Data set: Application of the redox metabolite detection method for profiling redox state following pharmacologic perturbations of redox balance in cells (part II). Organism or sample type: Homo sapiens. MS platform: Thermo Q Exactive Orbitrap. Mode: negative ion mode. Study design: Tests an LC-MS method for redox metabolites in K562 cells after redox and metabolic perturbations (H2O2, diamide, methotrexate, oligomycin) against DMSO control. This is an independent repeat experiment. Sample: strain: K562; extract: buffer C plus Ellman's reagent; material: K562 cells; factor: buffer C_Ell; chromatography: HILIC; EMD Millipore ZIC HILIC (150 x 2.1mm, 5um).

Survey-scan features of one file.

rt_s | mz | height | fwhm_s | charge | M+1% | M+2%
525 | 159.067 | 7.5e4 | 11 | - | - | -
525 | 110.072 | 6.9e4 | 9 | - | - | -
525 | 348.058 | 6.8e4 | 6 | - | - | -
525 | 447.122 | 6.2e4 | 6 | - | - | -
525 | 122.991 | 5.7e4 | 9 | - | - | -
526 | 224.057 | 8.3e4 | 10 | - | - | -
527 | 211.002 | 3.4e5 | 11 | - | - | -
527 | 220.179 | 2.4e5 | 33 | - | - | -
527 | 387.155 | 2.4e5 | 10 | - | - | -
527 | 152.044 | 1.8e5 | 15 | - | - | -
527 | 227.202 | 1.8e5 | 18 | - | - | -
527 | 283.265 | 1.7e5 | 24 | 1 | 8 | -
527 | 155.059 | 1.4e5 | 21 | - | - | -
527 | 382.105 | 1.2e5 | 12 | - | - | -
527 | 131.059 | 1.0e5 | 9 | - | - | -
527 | 387.079 | 1.0e5 | 10 | - | - | -
527 | 167.012 | 9.4e4 | 9 | - | - | -
527 | 623.727 | 8.8e4 | 9 | 1 | 56 | -
527 | 398.092 | 8.8e4 | 12 | - | - | -
527 | 235.046 | 8.7e4 | 6 | - | - | -
527 | 261.132 | 8.4e4 | 6 | - | - | -
527 | 649.307 | 8.3e4 | 6 | - | - | -
527 | 417.189 | 7.9e4 | 30 | - | - | -
527 | 358.128 | 7.2e4 | 11 | - | - | -
527 | 397.116 | 7.2e4 | 9 | - | - | -
527 | 518.234 | 6.6e4 | 6 | - | - | -
527 | 376.139 | 6.4e4 | 13 | - | - | -
527 | 559.249 | 6.0e4 | 6 | - | - | -
528 | 383.101 | 3.9e5 | 14 | 1 | 22 | -
528 | 304.079 | 2.6e5 | 11 | - | - | -
529 | 112.052 | 7.4e5 | 24 | - | - | -
529 | 157.124 | 7.0e5 | 39 | - | - | -
529 | 357.068 | 5.8e5 | 10 | 1 | 11 | -
529 | 283.114 | 4.1e5 | 7 | - | - | -
529 | 188.021 | 3.7e5 | 17 | - | - | -
529 | 297.048 | 2.2e5 | 18 | 1 | 16 | -
529 | 129.056 | 1.9e5 | 30 | - | - | -
529 | 130.046 | 1.6e5 | 9 | - | - | -
529 | 90.971 | 1.4e5 | 17 | - | - | -
529 | 212.066 | 1.3e5 | 13 | - | - | -
529 | 74.991 | 1.2e5 | 26 | - | - | -
529 | 190.018 | 1.2e5 | 9 | - | - | -
529 | 445.125 | 1.2e5 | 12 | - | - | -
529 | 264.161 | 1.0e5 | 13 | - | - | -
529 | 185.082 | 1.0e5 | 9 | - | - | -
529 | 513.096 | 9.3e4 | 5 | - | - | -
529 | 239.140 | 8.3e4 | 13 | - | - | -
529 | 283.103 | 8.1e4 | 11 | - | - | -
529 | 247.040 | 8.1e4 | 13 | - | - | -
529 | 131.048 | 8.0e4 | 11 | - | - | -
529 | 226.018 | 6.9e4 | 15 | - | - | -
529 | 341.073 | 6.8e4 | 11 | - | - | -
529 | 387.062 | 6.6e4 | 6 | - | - | -
529 | 659.229 | 6.4e4 | 6 | - | - | -
529 | 304.069 | 6.2e4 | 9 | - | - | -
529 | 250.145 | 6.0e4 | 13 | - | - | -
530 | 397.089 | 6.8e5 | 11 | - | - | -
531 | 352.094 | 5.7e5 | 12 | - | - | -
531 | 307.115 | 2.2e5 | 13 | - | - | -
531 | 211.083 | 1.9e5 | 11 | - | - | -
531 | 76.970 | 1.6e5 | 32 | - | - | -
531 | 92.048 | 1.4e5 | 9 | - | - | -
531 | 224.066 | 1.4e5 | 10 | - | - | -
531 | 132.055 | 1.3e5 | 11 | - | - | -
531 | 177.041 | 1.3e5 | 15 | - | - | -
531 | 247.059 | 1.2e5 | 11 | - | - | -
531 | 197.056 | 1.2e5 | 11 | - | - | -
531 | 185.112 | 1.2e5 | 21 | - | - | -
531 | 258.062 | 1.2e5 | 9 | - | - | -
531 | 293.036 | 9.5e4 | 10 | - | - | -
531 | 167.005 | 7.5e4 | 9 | - | - | -
531 | 369.085 | 6.8e4 | 9 | - | - | -
531 | 297.883 | 6.8e4 | 15 | - | - | -
531 | 245.013 | 6.8e4 | 11 | - | - | -
531 | 399.083 | 6.7e4 | 9 | - | - | -
531 | 137.007 | 6.3e4 | 9 | - | - | -
531 | 151.040 | 6.0e4 | 9 | - | - | -
532 | 255.992 | 6.9e5 | 12 | 1 | 14 | 8
533 | 394.081 | 4.0e5 | 16 | - | - | -
533 | 139.979 | 3.3e5 | 9 | - | - | -
533 | 180.060 | 3.0e5 | 21 | - | - | -
533 | 212.003 | 2.6e5 | 17 | - | - | -
533 | 84.009 | 1.7e5 | 36 | - | - | -
533 | 430.009 | 1.4e5 | 12 | - | - | -
533 | 393.084 | 1.3e5 | 13 | - | - | -
533 | 168.082 | 1.2e5 | 26 | - | - | -
533 | 339.075 | 1.1e5 | 10 | - | - | -
533 | 436.057 | 1.1e5 | 7 | - | - | -
533 | 448.020 | 1.1e5 | 9 | - | - | -
533 | 269.088 | 1.1e5 | 13 | - | - | -
533 | 133.014 | 1.0e5 | 17 | - | - | -
533 | 95.980 | 1.0e5 | 11 | - | - | -
533 | 127.999 | 9.6e4 | 11 | - | - | -
533 | 379.089 | 7.7e4 | 6 | - | - | -
533 | 610.160 | 7.6e4 | 13 | - | - | -
533 | 227.993 | 6.7e4 | 15 | - | - | -
533 | 377.043 | 6.1e4 | 4 | - | - | -
534 | 302.959 | 4.2e5 | 9 | - | - | -
534 | 304.955 | 7.2e4 | 9 | - | - | -
535 | 140.984 | 7.5e5 | 15 | - | - | -
